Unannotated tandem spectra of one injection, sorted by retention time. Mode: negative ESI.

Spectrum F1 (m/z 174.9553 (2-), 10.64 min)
65.0133 0.13, 65.9974 0.07, 67.0290 0.04, 81.0444 0.05, 82.0397 0.05
91.0290 0.09, 92.0245 0.05, 93.0082 0.05, 105.0449 0.08, 106.0399 0.13
107.0239 0.07, 118.0400 0.05, 118.9651 0.18, 121.0395 0.10, 132.0557 0.09
133.0395 0.15, 133.0510 0.09, 134.0349 0.23, 146.9601 1.00, 147.0665 0.04
148.0505 0.37, 157.0511 0.06, 174.9551 0.10

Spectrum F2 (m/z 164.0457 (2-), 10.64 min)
65.0133 0.38, 65.9972 0.53, 66.0083 0.31, 67.0288 0.30, 68.0128 0.25
81.0443 0.51, 82.0398 1.00, 83.0239 0.58, 83.0429 0.22, 91.0290 0.83
92.0236 0.17, 94.0284 0.18, 94.0395 0.24, 95.0239 0.58, 97.0392 0.17
105.0444 0.25, 106.0394 0.20, 107.0236 0.32, 109.0392 0.28, 119.0236 0.28
120.0555 0.35, 121.0394 0.47, 121.0504 0.65, 122.0344 0.83, 122.0451 0.17
122.0549 0.45, 122.0708 0.36, 123.0184 0.21, 123.0552 0.25, 134.0345 0.23
136.0501 0.26, 137.0350 0.93, 137.0451 0.15, 137.0540 0.25, 146.0348 0.16
164.0447 0.73

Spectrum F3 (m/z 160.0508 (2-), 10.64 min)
65.0133 0.13, 65.9973 0.07, 66.0085 0.08, 81.0444 0.04, 82.0397 0.05
91.0290 0.24, 92.0244 0.06, 106.0398 0.18, 117.0448 0.04, 118.0288 0.05
118.0398 0.12, 119.0241 0.14, 120.0317 0.06, 120.0429 0.10, 130.0398 0.05
131.9835 0.05, 132.0552 0.08, 133.0395 0.56, 133.0508 1.00, 142.0400 0.05
160.0502 0.32

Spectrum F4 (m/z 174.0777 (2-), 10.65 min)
65.0132 0.31, 65.9973 0.06, 66.0085 0.11, 68.0128 0.05, 81.0442 0.05
82.0396 0.19, 91.0289 0.16, 92.0240 0.08, 105.0445 0.17, 106.0400 0.21
108.0561 0.07, 118.9653 0.21, 120.0184 0.05, 120.0552 0.09, 121.0399 0.05
121.0506 0.06, 131.0349 0.06, 132.0555 0.37, 133.0396 0.14, 133.0508 0.17
134.0353 0.05, 134.0482 0.04, 134.0584 0.23, 146.0345 0.05, 146.0709 0.07
146.9601 1.00, 147.0185 0.06, 147.0306 0.08, 147.0548 0.26, 147.0666 0.42
156.0559 0.05, 174.0790 0.09

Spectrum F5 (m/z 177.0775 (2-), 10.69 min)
65.0133 0.43, 65.9973 0.20, 66.0086 0.12, 67.0290 0.17, 68.0129 0.25
81.0446 0.42, 82.0286 0.12, 82.0399 0.72, 83.0238 0.15, 91.0287 0.15
92.0242 0.14, 95.0238 0.11, 105.0446 0.12, 106.0397 0.41, 107.0237 0.13
108.0553 0.51, 109.0394 0.34, 118.0398 0.19, 119.0476 0.12, 120.0554 0.11
122.0350 0.12, 123.0551 0.14, 124.0503 0.17, 132.0557 0.13, 133.0510 0.11
134.0348 0.17, 134.0713 0.22, 135.0195 0.11, 135.0554 0.38, 135.0667 0.24
136.0501 0.35, 147.0662 0.20, 149.0457 0.11, 150.0297 0.22, 150.0661 1.00
177.0777 0.90

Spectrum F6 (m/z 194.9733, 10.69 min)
82.0399 0.09, 106.0399 1.00, 109.0394 0.04, 124.0504 0.06, 130.9916 0.05
141.0447 0.06, 168.0556 0.15, 194.9731 0.37

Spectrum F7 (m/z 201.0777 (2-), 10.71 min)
65.0133 0.40, 65.9973 0.18, 66.0085 0.24, 68.0129 0.10, 81.0446 0.14
82.0396 0.30, 91.0286 0.27, 92.0240 0.14, 105.0445 0.19, 106.0397 0.31
107.0235 0.09, 118.0397 0.12, 119.0239 0.20, 121.0393 0.19, 121.0502 0.18
131.0349 0.09, 132.0555 0.48, 133.0392 0.28, 133.0507 0.22, 134.0345 0.10
135.0663 0.14, 142.0398 0.17, 144.0557 0.16, 146.0347 0.11, 146.0708 0.13
147.0550 0.34, 147.0666 0.19, 148.0505 0.09, 156.0559 0.19, 159.0672 0.30
160.0507 0.30, 161.0580 0.11, 171.0671 0.16, 174.0643 1.00, 174.0789 0.27
201.0760 0.84

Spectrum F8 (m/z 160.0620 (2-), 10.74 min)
65.0133 0.14, 65.9973 0.08, 66.0084 0.09, 67.0290 0.05, 81.0447 0.06
82.0400 0.04, 91.0289 0.28, 92.0245 0.06, 105.0448 0.04, 106.0400 0.20
118.0288 0.06, 118.0400 0.13, 119.0240 0.14, 120.0319 0.09, 120.0429 0.10
130.0401 0.07, 131.9836 0.05, 132.0556 0.08, 133.0396 0.52, 133.0510 1.00
160.0628 0.06

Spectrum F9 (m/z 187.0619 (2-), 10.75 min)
65.0132 0.30, 65.9972 0.18, 66.0085 0.14, 68.0129 0.06, 77.0133 0.05
81.0446 0.07, 82.0399 0.06, 91.0290 0.17, 92.0244 0.06, 104.0242 0.08
105.0446 0.07, 106.0398 0.13, 117.0445 0.10, 118.0399 0.16, 119.0243 0.14
119.0606 0.06, 121.0411 0.06, 121.0507 0.41, 130.0398 0.13, 132.0559 0.13
133.0396 0.42, 133.0510 0.09, 134.0346 0.06, 142.0400 0.08, 144.0437 0.06
144.0558 0.11, 145.0398 0.06, 145.0500 0.21, 146.0354 0.19, 146.0716 0.10
147.0429 0.13, 157.0513 0.08, 159.0667 0.05, 160.0503 1.00, 160.0851 0.05
187.0609 0.60

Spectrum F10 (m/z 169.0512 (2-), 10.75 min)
58.0287 0.04, 65.0131 0.07, 82.0396 0.05, 89.0130 0.06, 101.0130 0.04
115.0292 0.31, 127.0504 0.05, 128.0251 0.05, 129.0319 0.15, 133.8922 0.04
142.0401 1.00, 169.0512 0.77

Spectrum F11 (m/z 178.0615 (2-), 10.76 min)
65.0133 0.39, 65.9972 0.34, 66.0083 0.16, 67.0290 0.15, 68.0130 0.26
81.0445 0.32, 82.0397 1.00, 83.0239 0.21, 91.0291 0.17, 95.0238 0.21
96.0078 0.14, 105.0446 0.30, 106.0398 0.34, 107.0238 0.26, 107.0603 0.14
108.0557 0.24, 109.0395 0.47, 110.0234 0.21, 110.0346 0.31, 119.0236 0.34
121.0396 0.41, 121.0501 0.20, 123.0546 0.18, 124.0502 0.23, 133.0394 0.28
134.0703 0.16, 135.0550 0.26, 135.0660 0.16, 136.0502 0.66, 136.0604 0.14
137.0344 0.39, 148.0504 0.25, 151.0493 0.70, 151.0606 0.62, 160.0500 0.21
178.0596 0.54

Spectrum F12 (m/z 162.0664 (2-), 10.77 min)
65.0133 0.53, 65.9973 0.27, 66.0083 0.11, 67.0288 0.24, 68.0129 0.15
79.0286 0.08, 81.0445 0.25, 82.0396 0.21, 91.0288 0.32, 92.0240 0.14
93.0082 0.07, 93.0443 0.12, 94.0283 0.11, 94.0395 0.08, 96.0551 0.10
97.0393 0.09, 105.0445 0.17, 106.0397 0.12, 109.0393 0.14, 117.0448 0.09
119.0237 0.10, 119.0475 0.14, 119.0600 0.16, 120.0447 0.10, 120.0555 0.75
121.0392 0.47, 121.0504 0.53, 132.0557 0.29, 134.0353 0.10, 135.0186 0.13
135.0291 0.09, 135.0556 0.93, 135.0666 0.18, 136.0503 0.17, 147.0427 0.08
162.0656 1.00

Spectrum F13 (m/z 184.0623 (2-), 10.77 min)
65.0133 0.18, 91.0286 0.05, 106.0398 0.08, 115.0287 0.09, 116.0240 0.04
130.0398 0.20, 142.0397 0.09, 143.0350 0.05, 144.0429 0.11, 157.0509 1.00
184.0617 0.17

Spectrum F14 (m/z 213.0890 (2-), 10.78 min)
65.0133 0.37, 65.9972 0.07, 66.0087 0.27, 81.0444 0.07, 82.0398 0.12
83.0238 0.39, 91.0287 0.11, 92.0244 0.10, 99.5199 0.08, 105.0445 0.15
106.0399 0.36, 117.6792 0.08, 118.0400 0.12, 120.0556 0.24, 121.0506 0.27
130.0402 0.25, 132.0558 0.14, 133.0402 0.11, 133.0512 0.17, 144.0556 0.28
145.0395 0.12, 145.0511 0.18, 147.0667 0.25, 148.0616 0.07, 156.0557 0.10
159.0317 0.07, 159.0551 0.18, 159.0669 0.25, 161.0826 0.08, 170.0721 0.07
171.0669 1.00, 172.0484 0.12, 172.0622 0.17, 186.0653 0.37, 186.0821 0.48
213.0895 0.44

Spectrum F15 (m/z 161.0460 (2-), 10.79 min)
65.0133 0.33, 65.9974 0.19, 66.0085 0.09, 66.0336 0.05, 67.0289 0.08
68.0131 0.05, 77.0131 0.05, 81.0446 0.07, 82.0398 0.05, 91.0290 0.28
92.0129 0.05, 92.0242 0.11, 96.0557 0.19, 98.0236 0.05, 104.0243 0.09
106.0398 0.20, 107.0239 0.13, 110.0713 0.06, 118.0398 0.10, 119.0240 0.16
119.0604 0.31, 120.0190 0.15, 120.0554 0.17, 121.0274 0.21, 131.0352 0.05
132.9802 0.10, 133.0395 0.06, 133.0510 0.14, 134.0349 1.00, 134.0716 0.13
143.0351 0.04, 146.0585 0.04, 161.0456 0.43

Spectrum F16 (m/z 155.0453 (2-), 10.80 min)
50.6074 0.12, 51.3356 0.13, 52.9013 0.14, 52.9038 0.14, 53.7690 0.12
58.0286 0.18, 64.0857 0.12, 65.0133 0.26, 65.3319 0.12, 68.0133 0.12
84.0442 0.19, 89.0134 0.28, 90.7626 0.14, 95.0238 0.18, 101.0132 0.40
110.0235 0.27, 112.0501 0.24, 112.8963 0.13, 113.0342 0.26, 128.0245 1.00

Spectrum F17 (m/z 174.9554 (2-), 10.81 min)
65.0133 0.14, 65.9974 0.06, 67.0289 0.04, 82.0400 0.06, 91.0288 0.09
92.0243 0.06, 93.0084 0.06, 105.0446 0.09, 106.0398 0.14, 107.0241 0.08
118.0395 0.05, 118.9652 0.20, 120.0556 0.05, 121.0396 0.10, 132.0557 0.10
133.0395 0.18, 133.0509 0.11, 134.0350 0.26, 145.0512 0.05, 146.9602 1.00
147.0667 0.06, 148.0505 0.44, 157.0506 0.07, 174.9555 0.09

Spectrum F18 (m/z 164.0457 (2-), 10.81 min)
58.0286 0.14, 65.0132 0.41, 65.9973 0.75, 66.0085 0.27, 67.0290 0.32
68.0128 0.24, 81.0446 0.66, 82.0283 0.15, 82.0398 1.00, 83.0239 0.60
91.0289 0.84, 93.0446 0.16, 94.0284 0.22, 94.0398 0.31, 95.0239 0.55
97.0393 0.15, 105.0444 0.30, 106.0399 0.33, 107.0238 0.24, 109.0395 0.33
119.0236 0.25, 120.0551 0.32, 121.0394 0.42, 121.0504 0.66, 122.0345 0.84
122.0443 0.16, 122.0544 0.35, 122.0709 0.30, 123.0191 0.17, 123.0551 0.24
134.0347 0.23, 136.0501 0.28, 137.0348 0.97, 137.0541 0.26, 146.0345 0.18
164.0449 0.91

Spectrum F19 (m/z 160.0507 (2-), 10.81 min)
65.0133 0.16, 65.9973 0.07, 66.0086 0.09, 81.0446 0.05, 82.0399 0.05
91.0290 0.27, 92.0242 0.06, 105.0444 0.06, 106.0399 0.18, 118.0288 0.07
118.0400 0.12, 119.0239 0.15, 120.0318 0.07, 120.0429 0.10, 130.0403 0.06
131.9834 0.04, 132.0558 0.08, 133.0396 0.48, 133.0509 1.00, 160.0500 0.32

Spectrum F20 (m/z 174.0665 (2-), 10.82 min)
65.0133 0.32, 65.9973 0.11, 66.0086 0.14, 68.0129 0.05, 81.0445 0.05
82.0396 0.20, 91.0288 0.18, 92.0242 0.08, 94.0290 0.04, 104.0240 0.05
105.0446 0.18, 106.0398 0.26, 107.0348 0.05, 108.0555 0.06, 116.9270 0.04
118.9650 0.17, 120.0193 0.08, 120.0554 0.09, 121.0510 0.04, 131.0349 0.06
132.0555 0.49, 133.0394 0.16, 133.0508 0.26, 134.0586 0.32, 146.0706 0.09
146.9601 1.00, 147.0182 0.06, 147.0302 0.11, 147.0550 0.25, 147.0666 0.53
156.0555 0.06, 174.0636 0.32

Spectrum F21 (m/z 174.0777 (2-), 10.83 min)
65.0132 0.36, 65.9972 0.07, 66.0084 0.10, 68.0127 0.04, 81.0445 0.06
82.0397 0.19, 91.0289 0.17, 92.0239 0.11, 105.0444 0.19, 106.0399 0.25
107.0352 0.06, 108.0552 0.04, 118.9654 0.19, 119.0234 0.05, 120.0188 0.09
120.0550 0.08, 121.0508 0.05, 131.0351 0.05, 131.0601 0.04, 132.0556 0.44
133.0393 0.12, 133.0507 0.24, 134.0583 0.28, 146.0705 0.08, 146.9601 1.00
147.0183 0.05, 147.0302 0.09, 147.0546 0.24, 147.0664 0.55, 148.0498 0.04
174.0787 0.08

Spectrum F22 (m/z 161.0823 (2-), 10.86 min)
64.0180 0.05, 65.0132 0.49, 65.9973 0.17, 66.0086 0.09, 66.0336 0.07
67.0290 0.12, 68.0132 0.07, 81.0446 0.09, 82.0398 0.05, 91.0290 0.35
92.0129 0.06, 92.0241 0.10, 96.0555 0.22, 104.0239 0.15, 106.0401 0.20
107.0240 0.15, 108.0553 0.06, 110.0707 0.05, 118.0399 0.12, 119.0241 0.13
119.0602 0.32, 120.0191 0.13, 120.0439 0.04, 120.0553 0.25, 121.0270 0.21
133.0400 0.07, 133.0510 0.13, 134.0347 1.00, 134.0712 0.14, 135.0549 0.06
143.0354 0.08, 161.0825 0.36

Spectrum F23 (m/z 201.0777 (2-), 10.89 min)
65.0133 0.46, 65.9971 0.16, 66.0086 0.26, 68.0130 0.09, 81.0448 0.10
82.0399 0.40, 91.0290 0.20, 92.0243 0.20, 105.0446 0.19, 106.0397 0.30
117.0451 0.11, 118.0397 0.17, 119.0239 0.19, 120.0552 0.11, 121.0400 0.16
121.0505 0.14, 130.0401 0.14, 131.0597 0.12, 132.0557 0.55, 133.0396 0.31
133.0508 0.16, 142.0399 0.13, 144.0552 0.13, 146.0707 0.12, 147.0551 0.34
147.0666 0.21, 148.0499 0.10, 156.0553 0.20, 158.0714 0.13, 159.0675 0.35
160.0506 0.41, 171.0664 0.11, 174.0641 1.00, 174.0789 0.40, 183.0673 0.12
201.0762 0.85

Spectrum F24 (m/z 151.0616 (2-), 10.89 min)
65.0135 0.22, 65.9975 0.14, 66.0088 0.19, 66.0338 0.08, 67.0290 0.28
68.0130 0.10, 68.0243 0.15, 81.0445 0.33, 82.0288 0.21, 82.0399 0.62
83.0239 1.00, 85.0396 0.11, 90.7591 0.08, 92.0247 0.08, 94.0399 0.25
96.0558 0.12, 97.0394 0.09, 104.2369 0.09, 108.0555 0.26, 109.0396 0.82
109.0512 0.11, 109.0591 0.11, 110.0237 0.26, 110.0348 0.23, 110.0428 0.13
121.0401 0.08, 121.0507 0.12, 123.0552 0.22, 124.0406 0.12, 124.0505 0.62
133.0401 0.12, 133.0509 0.13, 134.0354 0.09, 143.2577 0.08, 148.2339 0.08
151.0621 0.27

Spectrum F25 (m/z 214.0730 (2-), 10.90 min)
65.0132 0.35, 65.9972 0.10, 66.0086 0.10, 82.0396 0.17, 91.0286 0.21
92.0240 0.09, 105.0443 0.14, 106.0397 0.45, 109.0393 0.09, 118.0394 0.10
119.0233 0.10, 119.0599 0.10, 120.0554 0.10, 121.0504 0.11, 130.0398 0.28
132.0555 0.16, 133.0393 0.14, 133.0500 0.09, 134.0345 0.12, 144.0556 0.34
145.0399 0.09, 145.0506 0.23, 146.0343 0.18, 146.0706 0.15, 148.0499 0.11
157.0505 0.13, 159.0659 0.11, 160.0503 0.61, 171.0674 0.25, 172.0494 0.17
172.0640 0.23, 173.0452 0.17, 186.0768 0.13, 187.0618 1.00, 187.0981 0.12
214.0734 0.59

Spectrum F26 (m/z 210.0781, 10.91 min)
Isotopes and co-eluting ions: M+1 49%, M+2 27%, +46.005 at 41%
65.0134 0.13, 82.0402 0.05, 91.0291 0.21, 105.0450 0.08, 106.0396 0.05
116.0244 0.09, 130.0403 0.09, 141.0453 0.04, 142.0399 0.09, 143.0480 0.08
156.0557 0.57, 157.0511 0.04, 168.0562 0.05, 169.0508 0.09, 170.0590 0.11
183.0670 1.00, 210.0782 0.60

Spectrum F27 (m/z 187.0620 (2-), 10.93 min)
65.0134 0.22, 65.9974 0.13, 66.0085 0.11, 68.0129 0.07, 81.0446 0.05
91.0290 0.16, 92.0242 0.06, 105.0445 0.09, 106.0399 0.16, 107.0237 0.09
107.0492 0.05, 116.0246 0.05, 117.0444 0.10, 118.0397 0.12, 119.0243 0.13
121.0508 0.39, 122.0345 0.06, 122.0545 0.05, 130.0397 0.12, 132.0556 0.12
133.0394 0.42, 133.0506 0.11, 134.0349 0.05, 142.0399 0.10, 144.0555 0.06
145.0392 0.07, 145.0506 0.20, 146.0347 0.17, 146.0715 0.10, 147.0427 0.10
157.0510 0.10, 159.0670 0.05, 160.0504 1.00, 160.0862 0.05, 172.0386 0.06
187.0606 0.58

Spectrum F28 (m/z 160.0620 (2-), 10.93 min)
65.0133 0.16, 65.9973 0.08, 66.0086 0.07, 81.0446 0.05, 82.0398 0.05
91.0290 0.24, 92.0243 0.08, 105.0445 0.05, 106.0399 0.19, 118.0287 0.06
118.0399 0.12, 119.0241 0.14, 120.0317 0.08, 120.0431 0.11, 130.0399 0.05
131.9832 0.05, 132.0555 0.09, 133.0396 0.52, 133.0510 1.00, 160.0629 0.06

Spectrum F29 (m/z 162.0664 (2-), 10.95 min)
65.0133 0.40, 65.9973 0.21, 66.0082 0.12, 67.0288 0.23, 68.0129 0.11
79.0288 0.09, 81.0447 0.24, 82.0285 0.07, 82.0397 0.31, 91.0291 0.29
92.0242 0.12, 93.0080 0.08, 93.0443 0.08, 94.0288 0.07, 94.0396 0.15
105.0445 0.13, 106.0398 0.12, 108.0190 0.10, 109.0394 0.10, 117.0448 0.07
118.0399 0.09, 119.0245 0.10, 119.0479 0.13, 119.0597 0.10, 120.0452 0.09
120.0554 0.67, 121.0393 0.44, 121.0505 0.52, 132.0550 0.17, 134.0347 0.13
135.0190 0.10, 135.0387 0.10, 135.0549 0.77, 135.0665 0.16, 136.0502 0.12
162.0656 1.00

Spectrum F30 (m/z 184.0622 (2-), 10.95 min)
65.0133 0.20, 91.0287 0.06, 106.0401 0.08, 115.0292 0.10, 116.0242 0.06
130.0397 0.21, 131.0349 0.04, 142.0402 0.08, 143.0353 0.05, 144.0429 0.11
157.0510 1.00, 184.0637 0.16

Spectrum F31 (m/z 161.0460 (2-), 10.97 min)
64.0182 0.04, 65.0132 0.41, 65.9973 0.19, 66.0085 0.10, 66.0335 0.04
67.0290 0.11, 68.0129 0.05, 81.0446 0.08, 82.0398 0.05, 91.0289 0.32
92.0129 0.06, 92.0240 0.11, 96.0554 0.22, 104.0240 0.07, 106.0397 0.17
107.0239 0.13, 110.0713 0.06, 118.0396 0.14, 119.0237 0.16, 119.0601 0.33
120.0192 0.18, 120.0554 0.22, 121.0271 0.20, 132.9801 0.11, 133.0397 0.07
133.0511 0.11, 134.0347 1.00, 134.0714 0.14, 161.0457 0.38

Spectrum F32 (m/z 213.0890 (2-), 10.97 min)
65.0132 0.40, 65.9972 0.06, 66.0086 0.30, 81.0446 0.07, 82.0398 0.12
83.0238 0.37, 91.0289 0.16, 92.0241 0.14, 105.0448 0.12, 106.0400 0.34
117.0445 0.07, 118.0397 0.15, 119.0244 0.06, 120.0554 0.21, 121.0506 0.26
130.0402 0.21, 131.0348 0.07, 132.0553 0.19, 133.0501 0.11, 143.0347 0.11
144.0555 0.30, 145.0392 0.10, 145.0507 0.14, 147.0663 0.24, 156.0553 0.08
159.0546 0.16, 159.0676 0.31, 161.0818 0.15, 170.0719 0.06, 171.0670 1.00
172.0487 0.13, 172.0625 0.21, 186.0472 0.11, 186.0644 0.32, 186.0779 0.60
213.0894 0.42

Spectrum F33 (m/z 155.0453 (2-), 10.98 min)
52.9007 0.14, 52.9032 0.12, 58.0287 0.14, 61.6843 0.10, 62.0141 0.09
63.2518 0.10, 65.0133 0.20, 66.3418 0.09, 66.5552 0.11, 67.0291 0.14
83.5434 0.11, 84.0441 0.16, 85.0401 0.14, 89.0132 0.30, 96.0079 0.19
97.0390 0.10, 98.0235 0.14, 98.9533 0.10, 101.0134 0.47, 103.8053 0.10
111.0551 0.09, 112.0504 0.22, 113.0136 0.18, 113.0345 0.23, 114.0085 0.20
123.7359 0.10, 128.0245 1.00, 137.0338 0.12, 157.3576 0.10

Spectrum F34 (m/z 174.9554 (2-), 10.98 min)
65.0133 0.16, 65.9972 0.08, 67.0288 0.06, 68.0129 0.05, 81.0446 0.05
82.0398 0.07, 91.0289 0.11, 92.0241 0.05, 93.0082 0.07, 95.0236 0.04
105.0447 0.10, 106.0400 0.14, 107.0240 0.08, 118.0400 0.07, 118.9651 0.23
120.0558 0.05, 121.0395 0.11, 130.0401 0.04, 132.0556 0.12, 133.0395 0.18
133.0509 0.12, 134.0350 0.28, 145.0503 0.05, 146.9602 1.00, 147.0665 0.05
148.0505 0.46, 157.0514 0.08, 174.9553 0.11

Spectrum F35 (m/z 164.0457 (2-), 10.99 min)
58.0286 0.16, 65.0133 0.43, 65.9973 0.59, 66.0085 0.26, 67.0289 0.37
68.0130 0.20, 81.0446 0.50, 82.0285 0.22, 82.0399 1.00, 83.0240 0.54
83.0431 0.17, 91.0289 0.95, 93.0446 0.17, 94.0284 0.23, 94.0397 0.28
95.0238 0.54, 105.0446 0.32, 106.0398 0.23, 107.0239 0.22, 109.0395 0.26
119.0236 0.18, 120.0551 0.33, 121.0394 0.40, 121.0506 0.75, 122.0345 0.70
122.0549 0.49, 122.0708 0.33, 123.0186 0.20, 123.0552 0.27, 134.0343 0.22
136.0504 0.25, 137.0352 0.91, 137.0451 0.17, 137.0540 0.28, 146.0351 0.17
164.0449 0.87

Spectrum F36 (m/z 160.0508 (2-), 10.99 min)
65.0133 0.13, 65.9974 0.06, 66.0085 0.07, 81.0445 0.04, 82.0396 0.04
91.0290 0.24, 92.0239 0.06, 105.0446 0.05, 106.0400 0.17, 118.0287 0.04
118.0397 0.11, 119.0240 0.12, 120.0316 0.07, 120.0427 0.08, 130.0397 0.04
132.0555 0.08, 133.0394 0.46, 133.0507 1.00, 142.0401 0.04, 160.0498 0.30

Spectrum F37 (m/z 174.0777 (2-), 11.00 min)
65.0133 0.41, 65.9972 0.08, 66.0083 0.14, 81.0445 0.07, 82.0398 0.22
91.0291 0.19, 92.0240 0.10, 105.0445 0.21, 106.0400 0.24, 107.0346 0.04
108.0552 0.08, 118.9652 0.19, 120.0192 0.07, 120.0552 0.08, 121.0396 0.05
121.0503 0.06, 131.0350 0.11, 131.0596 0.05, 132.0556 0.46, 133.0393 0.17
133.0509 0.23, 134.0475 0.05, 134.0585 0.29, 146.0711 0.07, 146.9603 1.00
147.0187 0.07, 147.0304 0.11, 147.0549 0.28, 147.0666 0.55, 148.0504 0.05
156.0555 0.05, 174.0790 0.12

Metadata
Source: Homo sapiens
Instrument: Thermo Q Exactive HF hybrid Orbitrap
Material: stool
Method: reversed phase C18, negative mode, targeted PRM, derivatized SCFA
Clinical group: no peanut allergy
Time: mid-childhood
Sample: treatment: control_mid-childhood; chromatography: Reversed phase; Acquity BEH C18 (150 x 2mm, 1.7um)
Data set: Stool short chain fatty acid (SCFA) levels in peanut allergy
